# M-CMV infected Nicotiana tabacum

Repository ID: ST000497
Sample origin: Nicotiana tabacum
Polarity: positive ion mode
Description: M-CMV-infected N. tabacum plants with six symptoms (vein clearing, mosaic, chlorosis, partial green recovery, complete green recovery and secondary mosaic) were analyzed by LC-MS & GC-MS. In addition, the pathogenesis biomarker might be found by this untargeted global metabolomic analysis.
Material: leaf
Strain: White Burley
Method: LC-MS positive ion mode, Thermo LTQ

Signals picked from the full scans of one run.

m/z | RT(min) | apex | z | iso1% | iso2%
584.5 | 5.92 | 1.3e4 | - | - | -
806.0 | 5.93 | 6.3e4 | 1 | 61 | -
653.5 | 5.93 | 5.8e4 | 1 | 49 | 14
879.6 | 5.93 | 3.8e4 | - | - | -
278.5 | 5.93 | 2.6e4 | - | - | -
549.6 | 5.93 | 2.3e4 | - | - | -
581.4 | 5.93 | 1.6e4 | - | - | -
114.2 | 5.93 | 1.6e4 | - | - | -
638.3 | 5.94 | 2.6e4 | 1 | 64 | -
437.6 | 5.94 | 2.3e4 | - | - | -
705.0 | 5.94 | 2.1e4 | - | - | -
927.9 | 5.94 | 2.0e4 | 1 | 62 | -
636.5 | 5.94 | 1.8e4 | - | - | -
968.0 | 5.94 | 1.6e4 | - | - | -
359.4 | 5.94 | 1.4e4 | - | - | -
680.3 | 5.95 | 5.7e4 | 1 | 47 | -
311.4 | 5.95 | 4.5e4 | - | - | -
682.8 | 5.95 | 3.4e4 | 1 | 70 | -
902.4 | 5.95 | 3.1e4 | - | - | -
296.1 | 5.95 | 2.5e4 | - | - | -
858.9 | 5.95 | 2.5e4 | - | - | -
665.6 | 5.95 | 2.4e4 | - | - | -
819.8 | 5.95 | 2.3e4 | - | - | -
854.8 | 5.95 | 2.1e4 | 1 | 56 | -
835.6 | 5.95 | 2.1e4 | - | - | -
312.3 | 5.95 | 1.9e4 | - | - | -
932.4 | 5.95 | 1.8e4 | - | - | -
158.4 | 5.95 | 1.7e4 | - | - | -
920.5 | 5.95 | 1.7e4 | 1 | 52 | -
899.6 | 5.95 | 1.6e4 | - | - | -
769.5 | 5.95 | 1.5e4 | - | - | -
767.3 | 5.95 | 1.5e4 | - | - | -
645.6 | 5.95 | 1.4e4 | - | - | -
759.2 | 5.95 | 1.3e4 | - | - | -
815.8 | 5.96 | 5.3e4 | - | - | -
907.7 | 5.96 | 5.1e4 | - | - | -
816.8 | 5.96 | 4.8e4 | 1 | 46 | -
823.7 | 5.96 | 3.2e4 | - | - | -
906.6 | 5.96 | 3.0e4 | - | - | -
685.5 | 5.96 | 2.6e4 | 1 | 66 | -
869.7 | 5.96 | 2.3e4 | 1 | 83 | -
976.7 | 5.96 | 2.3e4 | - | - | -
783.9 | 5.96 | 2.1e4 | - | - | -
668.6 | 5.96 | 1.8e4 | - | - | -
885.0 | 5.96 | 1.5e4 | - | - | -
892.3 | 5.96 | 1.5e4 | - | - | -
369.5 | 5.96 | 1.5e4 | - | - | -
754.5 | 5.96 | 1.5e4 | - | - | -
216.6 | 5.96 | 1.4e4 | - | - | -
744.5 | 5.96 | 1.3e4 | - | - | -
663.6 | 5.97 | 6.6e4 | 1 | 50 | -
376.3 | 5.97 | 4.4e4 | - | - | -
807.8 | 5.97 | 3.7e4 | - | - | -
381.4 | 5.97 | 3.7e4 | - | - | -
306.3 | 5.97 | 3.3e4 | - | - | -
784.7 | 5.97 | 3.1e4 | - | - | -
882.1 | 5.97 | 2.7e4 | - | - | -
829.7 | 5.97 | 2.6e4 | 1 | 63 | -
666.6 | 5.97 | 2.4e4 | 1 | 66 | -
623.7 | 5.97 | 2.1e4 | - | - | -
375.4 | 5.97 | 1.9e4 | - | - | -
764.3 | 5.97 | 1.6e4 | - | - | -
369.0 | 5.97 | 1.5e4 | - | - | -
866.5 | 5.97 | 3.2e4 | - | - | -
192.2 | 5.97 | 2.3e4 | - | - | -
854.4 | 5.97 | 2.2e4 | - | - | -
855.8 | 5.97 | 1.6e4 | - | - | -
834.8 | 5.97 | 1.3e4 | - | - | -
865.1 | 5.98 | 5.4e4 | - | - | -
956.3 | 5.98 | 5.2e4 | - | - | -
614.6 | 5.99 | 5.0e4 | - | - | -
413.5 | 6.00 | 5.4e4 | 1 | 30 | -
310.5 | 6.00 | 4.8e4 | - | - | -
776.1 | 6.00 | 4.4e4 | - | - | -
408.0 | 6.00 | 3.2e4 | - | - | -
407.4 | 6.00 | 3.0e4 | - | - | -
803.2 | 6.00 | 2.8e4 | 1 | 62 | -
866.2 | 6.00 | 2.2e4 | - | - | -
405.6 | 6.01 | 1.4e4 | - | - | -
666.0 | 6.02 | 1.3e4 | - | - | -
393.4 | 6.02 | 4.7e4 | - | - | -
750.7 | 6.02 | 3.1e4 | - | - | -
371.3 | 6.02 | 2.8e4 | - | - | -
955.8 | 6.02 | 2.0e4 | - | - | -
771.6 | 6.02 | 1.8e4 | - | - | -
374.3 | 6.02 | 1.4e4 | - | - | -
732.0 | 6.03 | 4.6e4 | - | - | -
591.6 | 6.03 | 2.6e4 | 1 | 52 | -
995.0 | 6.03 | 2.2e4 | - | - | -
772.1 | 6.03 | 2.0e4 | - | - | -
973.4 | 6.03 | 2.0e4 | - | - | -
582.8 | 6.03 | 1.6e4 | - | - | -
810.2 | 6.03 | 1.4e4 | - | - | -
971.3 | 6.03 | 1.3e4 | - | - | -
449.2 | 6.04 | 5.9e4 | - | - | -
733.0 | 6.04 | 5.4e4 | - | - | -
658.4 | 6.04 | 4.4e4 | 1 | 65 | -
874.8 | 6.04 | 4.4e4 | - | - | -
782.6 | 6.04 | 2.8e4 | - | - | -
731.4 | 6.04 | 2.7e4 | - | - | -
